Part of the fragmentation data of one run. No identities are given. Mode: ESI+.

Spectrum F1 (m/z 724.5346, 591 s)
<mzs>184.073 293.211 583.470 584.473 629.473 685.436 686.445 724.534</mzs>
<intensities>3 1 2 1 1 2 1 100</intensities>

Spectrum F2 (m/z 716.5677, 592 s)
<mzs>81.073 184.073 256.265 262.251 263.236 280.266 282.282 284.814 298.273 316.281 337.275 339.291 518.492 519.489 534.488 535.497 536.505 537.503 554.521 555.514 574.491 575.502 576.503 617.503 713.444 713.541 714.546</mzs>
<intensities>5 100 6 9 5 9 5 5 8 4 6 3 7 4 7 3 21 14 13 4 3 31 11 3 4 45 9</intensities>

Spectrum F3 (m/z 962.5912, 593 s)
<mzs>681.347 682.352 683.364 684.365 685.377 799.536 962.591</mzs>
<intensities>5 2 7 3 1 2 100</intensities>

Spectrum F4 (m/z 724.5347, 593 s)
<mzs>184.074 185.077 186.079 255.119 337.274 495.269 551.327 583.476 584.466 608.397 629.473 630.482 663.458 685.433 686.444 721.496 721.587 722.601 724.525</mzs>
<intensities>100 12 5 4 4 5 6 9 4 5 9 3 4 34 15 5 4 3 12</intensities>

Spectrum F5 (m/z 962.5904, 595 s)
<mzs>681.348 682.351 683.362 684.365 799.535 962.591</mzs>
<intensities>7 2 8 3 1 100</intensities>

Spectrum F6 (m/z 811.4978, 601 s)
<mzs>86.097 125.000 146.982 184.074 185.076 199.022 208.000 335.260 336.262 357.242 489.284 505.280 533.272 534.277 535.276 597.486 605.548 606.562 627.535 628.534 629.550 635.467 636.466 637.471 677.482 751.528 752.529 811.498</mzs>
<intensities>2 1 8 62 2 1 2 1 1 1 1 2 21 7 2 1 3 1 6 2 1 6 3 1 1 4 1 100</intensities>

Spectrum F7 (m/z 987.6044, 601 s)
<mzs>261.227 681.349 682.349 709.376 819.578 820.549 825.544 987.604</mzs>
<intensities>1 5 3 3 1 1 2 100</intensities>

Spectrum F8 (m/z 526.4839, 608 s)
<mzs>123.042 228.231 237.108 262.253 263.259 280.261 281.267 298.275 316.284 508.469 509.473 523.306 523.410 523.600 524.610</mzs>
<intensities>6 10 5 34 10 17 9 11 10 22 8 7 9 100 18</intensities>

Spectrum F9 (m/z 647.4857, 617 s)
<mzs>107.085 125.097 184.071 313.279 333.207 335.221 336.221 337.272 339.298 347.176 348.182 385.236 391.246 392.254 441.292 442.306 520.370 521.383 535.396 644.459 644.520 645.467 647.480</mzs>
<intensities>3 3 2 3 2 13 4 2 3 7 2 3 10 2 11 3 3 2 2 7 2 9 100</intensities>

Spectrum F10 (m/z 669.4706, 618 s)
<mzs>109.103 131.087 163.147 239.233 251.091 259.207 260.211 283.270 311.296 312.294 313.272 313.304 333.205 334.206 335.216 337.273 389.233 390.231 393.231 531.361 571.466 572.471 666.636 667.388 667.450 669.471</mzs>
<intensities>2 2 2 1 2 3 2 2 19 3 3 2 26 4 3 2 6 2 2 2 4 3 6 2 2 100</intensities>

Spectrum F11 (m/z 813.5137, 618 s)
<mzs>86.098 146.983 184.073 185.076 207.997 263.242 337.271 357.241 505.278 507.294 533.274 534.278 535.288 536.294 573.486 599.504 600.511 605.557 606.554 627.536 631.567 637.481 638.485 679.490 751.532 810.601 811.603 813.514</mzs>
<intensities>1 2 24 1 1 1 1 1 1 1 10 4 10 3 2 2 1 1 1 1 1 4 2 1 1 2 1 100</intensities>

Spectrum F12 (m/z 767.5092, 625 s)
<mzs>86.097 93.071 107.086 125.001 134.105 184.073 185.079 186.080 220.036 261.224 335.258 336.263 337.278 339.297 341.303 467.300 468.308 489.285 490.288 491.304 599.508 600.512 627.533 628.537 635.462 709.523 765.516 767.507</mzs>
<intensities>2 1 2 1 1 52 2 1 1 1 2 2 2 1 2 2 1 26 7 1 7 2 5 2 1 1 2 100</intensities>

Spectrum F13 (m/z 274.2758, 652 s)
<mzs>88.077 230.139 230.251 256.264 274.276</mzs>
<intensities>8 5 7 17 100</intensities>

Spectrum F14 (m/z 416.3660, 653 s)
<mzs>107.050 122.073 123.081 135.081 137.060 138.066 150.068 151.076 152.081 153.083 163.076 163.112 164.083 165.089 177.092 191.107 192.111 205.124 416.366</mzs>
<intensities>1 3 4 1 1 1 20 100 16 1 2 1 3 1 5 20 3 2 24</intensities>

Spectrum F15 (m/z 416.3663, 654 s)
<mzs>107.050 122.074 123.080 124.085 135.081 150.068 151.076 152.081 153.083 163.079 163.112 164.083 165.092 177.092 191.107 192.112 205.124 416.366</mzs>
<intensities>1 3 3 1 2 19 100 17 2 1 2 3 1 4 20 3 2 19</intensities>

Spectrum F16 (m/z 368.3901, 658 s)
<mzs>367.245 368.390 368.424</mzs>
<intensities>5 100 39</intensities>

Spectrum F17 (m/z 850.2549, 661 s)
<mzs>149.046 223.065 225.046 266.999 281.052 282.052 285.009 297.085 299.064 300.062 341.018 342.017 355.072 356.071 357.069 358.069 359.029 360.032 361.028 371.102 372.102 373.096 415.034 429.090 430.091 431.087 445.122 446.120</mzs>
<intensities>8 30 9 10 21 7 15 10 29 5 17 5 100 37 23 6 26 7 7 42 13 8 6 26 10 5 13 6</intensities>

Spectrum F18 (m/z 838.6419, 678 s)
<mzs>184.075 395.179 615.500 835.611 836.622 838.645</mzs>
<intensities>8 3 8 5 5 100</intensities>

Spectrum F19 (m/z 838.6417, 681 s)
<mzs>184.075 298.277 636.598 836.579 838.640</mzs>
<intensities>3 1 3 2 100</intensities>

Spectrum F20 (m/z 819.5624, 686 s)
<mzs>115.966 184.073 185.077 199.024 262.259 280.267 337.167 337.276 341.310 513.309 535.289 536.292 537.306 539.326 540.320 636.588 637.598 643.531 644.531 648.572 654.615 655.607 656.613 685.547 780.565 781.557 817.584 819.564</mzs>
<intensities>1 19 2 2 2 2 4 1 2 1 10 5 2 6 2 3 1 4 2 2 1 1 2 2 2 2 8 100</intensities>

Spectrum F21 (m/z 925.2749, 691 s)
<mzs>73.047 223.063 225.045 239.097 267.001 281.052 285.010 297.081 299.066 300.062 341.018 355.071 356.074 357.067 359.032 360.029 361.035 371.103 372.105 373.098 415.036 429.091 430.092 431.088 432.089 445.125 446.126 447.121</mzs>
<intensities>5 16 9 5 7 11 6 10 19 9 13 100 25 15 21 8 5 51 15 11 4 29 13 8 4 15 5 6</intensities>

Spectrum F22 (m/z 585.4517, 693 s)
<mzs>123.040 209.079 223.095 238.114 529.389 530.391 558.014 583.296 583.369 585.451</mzs>
<intensities>2 2 1 1 4 3 6 2 1 100</intensities>

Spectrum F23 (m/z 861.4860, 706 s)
<mzs>146.984 365.233 583.253 584.253 605.241 619.473 639.498 640.497 743.468 802.537 803.547 861.483</mzs>
<intensities>5 5 8 7 6 6 20 7 7 14 6 100</intensities>

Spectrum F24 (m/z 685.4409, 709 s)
<mzs>223.100 683.429 685.439</mzs>
<intensities>5 5 100</intensities>

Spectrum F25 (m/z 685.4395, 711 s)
<mzs>685.439</mzs>
<intensities>100</intensities>

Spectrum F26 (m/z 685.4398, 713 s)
<mzs>685.440</mzs>
<intensities>100</intensities>

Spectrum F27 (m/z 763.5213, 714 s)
<mzs>95.085 97.078 101.072 102.076 120.967 145.996 164.009 184.071 263.239 439.236 457.228 599.506 600.509 608.257 621.494 622.497 623.494 632.558 664.319 665.322 719.469 720.474 760.601</mzs>
<intensities>3 4 100 3 15 3 36 4 3 6 3 20 3 3 30 10 3 3 11 4 12 4 3</intensities>

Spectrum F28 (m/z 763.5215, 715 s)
<mzs>101.072 102.130 120.967 164.009 184.073 285.122 599.506 600.512 621.490 622.034 622.493 623.488 719.460 720.463</mzs>
<intensities>100 5 23 60 6 7 26 14 40 18 17 5 20 9</intensities>

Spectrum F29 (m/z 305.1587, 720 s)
<mzs>303.140 305.157</mzs>
<intensities>15 100</intensities>

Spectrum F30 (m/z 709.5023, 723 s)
<mzs>90.977 379.173 551.343 573.485 641.514 642.515 643.520 663.450 706.554 707.179 707.565</mzs>
<intensities>4 4 3 5 100 54 12 3 4 3 3</intensities>

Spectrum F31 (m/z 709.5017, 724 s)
<mzs>337.166 641.516 642.518 643.520 644.525 707.172 707.485 707.553</mzs>
<intensities>2 100 47 17 2 7 4 3</intensities>

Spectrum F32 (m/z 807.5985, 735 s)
<mzs>146.986 523.329 524.325 525.328 599.489 620.479 621.485 641.518 642.522 676.585 677.594 745.470 804.544 805.579 807.598</mzs>
<intensities>7 11 5 6 3 6 11 7 4 12 7 4 9 3 100</intensities>

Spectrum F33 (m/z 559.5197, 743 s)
<mzs>123.043 163.072 181.085 557.513 559.521</mzs>
<intensities>7 3 4 4 100</intensities>

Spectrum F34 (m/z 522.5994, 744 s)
<mzs>209.072 319.185 519.353 522.600</mzs>
<intensities>3 3 4 100</intensities>

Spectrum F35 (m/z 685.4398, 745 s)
<mzs>249.109 683.438 685.438</mzs>
<intensities>4 5 100</intensities>

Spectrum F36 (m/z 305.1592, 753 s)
<mzs>167.996 303.140 303.311 305.158</mzs>
<intensities>8 16 6 100</intensities>

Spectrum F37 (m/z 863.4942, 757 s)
<mzs>583.258 607.261 861.474 863.498</mzs>
<intensities>4 6 7 100</intensities>

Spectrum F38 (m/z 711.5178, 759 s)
<mzs>327.233 643.527 644.533 645.531 708.566 709.447</mzs>
<intensities>3 100 50 10 4 3</intensities>

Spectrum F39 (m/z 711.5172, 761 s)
<mzs>239.233 253.105 573.496 643.529 644.531 645.536 709.417</mzs>
<intensities>2 2 2 100 55 15 2</intensities>

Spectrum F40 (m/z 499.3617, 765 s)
<mzs>137.059 181.085 309.167 363.217 369.193 497.235 499.359</mzs>
<intensities>9 12 6 5 7 11 100</intensities>

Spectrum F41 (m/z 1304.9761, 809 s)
<mzs>622.032 683.951 685.960 686.953 701.960 702.967 703.962 704.965 711.958 713.943 1304.987</mzs>
<intensities>21 27 10 4 100 16 38 4 28 9 11</intensities>

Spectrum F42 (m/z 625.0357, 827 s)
<mzs>393.970 413.977 415.973 455.988 475.994 477.990 540.006 541.009 558.017 622.029 623.032</mzs>
<intensities>3 1 2 2 3 4 11 2 4 100 18</intensities>

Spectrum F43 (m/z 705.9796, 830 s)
<mzs>602.016 622.030 644.009 645.010 685.988 705.980</mzs>
<intensities>16 6 100 14 7 38</intensities>

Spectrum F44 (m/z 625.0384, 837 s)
<mzs>331.954 393.970 413.977 415.972 455.989 475.994 477.989 540.006 541.009 558.016 622.028 623.032</mzs>
<intensities>1 2 2 2 2 3 5 11 2 4 100 19</intensities>

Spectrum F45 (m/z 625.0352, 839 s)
<mzs>331.955 351.960 393.971 413.977 415.972 455.988 475.994 477.989 540.006 541.008 558.017 622.029 623.032</mzs>
<intensities>1 1 3 2 2 2 3 4 12 2 4 100 18</intensities>

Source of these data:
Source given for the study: food metagenome
Acquired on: maXis
Extract: ethanol
Method: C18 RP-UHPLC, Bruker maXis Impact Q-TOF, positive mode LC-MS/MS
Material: food and beverage
Dataset: Global Foodomics dataset 3500
Tags: food
